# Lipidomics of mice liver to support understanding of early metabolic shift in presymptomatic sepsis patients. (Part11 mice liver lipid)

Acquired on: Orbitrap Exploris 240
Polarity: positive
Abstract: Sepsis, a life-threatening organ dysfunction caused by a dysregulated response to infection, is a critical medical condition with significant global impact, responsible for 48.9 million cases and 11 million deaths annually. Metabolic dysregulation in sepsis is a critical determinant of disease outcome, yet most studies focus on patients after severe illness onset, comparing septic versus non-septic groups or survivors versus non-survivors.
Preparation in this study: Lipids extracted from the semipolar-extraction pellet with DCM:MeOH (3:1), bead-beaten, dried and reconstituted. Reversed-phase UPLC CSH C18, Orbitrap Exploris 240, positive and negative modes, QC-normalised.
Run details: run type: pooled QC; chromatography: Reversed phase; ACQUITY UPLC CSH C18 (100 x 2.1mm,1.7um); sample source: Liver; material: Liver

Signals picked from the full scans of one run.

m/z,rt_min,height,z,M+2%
223.064,14.22,5.3e5,-,-
1282.365,14.23,2.9e6,1,44
1356.320,14.23,1.2e6,-,-
1413.374,14.23,8.2e5,-,-
1146.334,14.24,7.2e5,-,-
1042.334,14.24,5.7e5,-,-
313.274,14.24,4.9e5,-,-
1160.346,14.25,1.8e6,1,-
687.513,14.25,1.3e6,-,-
642.602,14.25,1.2e6,-,-
656.620,14.25,1.1e6,-,-
548.504,14.25,9.3e5,-,-
1150.313,14.25,8.6e5,-,-
647.459,14.26,1.2e6,1,-
1333.223,14.26,7.7e5,-,-
1308.299,14.26,6.7e5,1,-
723.533,14.26,6.2e5,-,-
1084.305,14.28,1.2e6,1,104
1123.241,14.28,8.1e5,1,-
1098.323,14.28,7.4e5,-,-
224.128,14.28,4.1e5,-,-
776.232,14.28,3.2e5,-,-
1112.339,14.29,2.9e6,1,-
1037.270,14.29,1.6e6,1,82
645.543,14.29,1.6e6,1,-
778.589,14.29,1.3e6,1,-
1146.262,14.29,1.2e6,1,-
1159.289,14.29,8.4e5,-,-
661.517,14.29,6.5e5,-,-
721.595,14.29,5.9e5,-,-
1343.333,14.29,5.3e5,-,-
1083.293,14.29,4.9e5,-,-
698.255,14.29,3.8e5,-,-
1288.274,14.29,3.6e5,-,-
1139.173,14.29,3.2e5,-,-
600.467,14.29,3.1e5,-,-
1156.395,14.30,3.4e6,1,86
640.587,14.30,1.5e6,1,-
1141.368,14.30,1.4e6,-,-
355.070,14.30,1.3e6,-,-
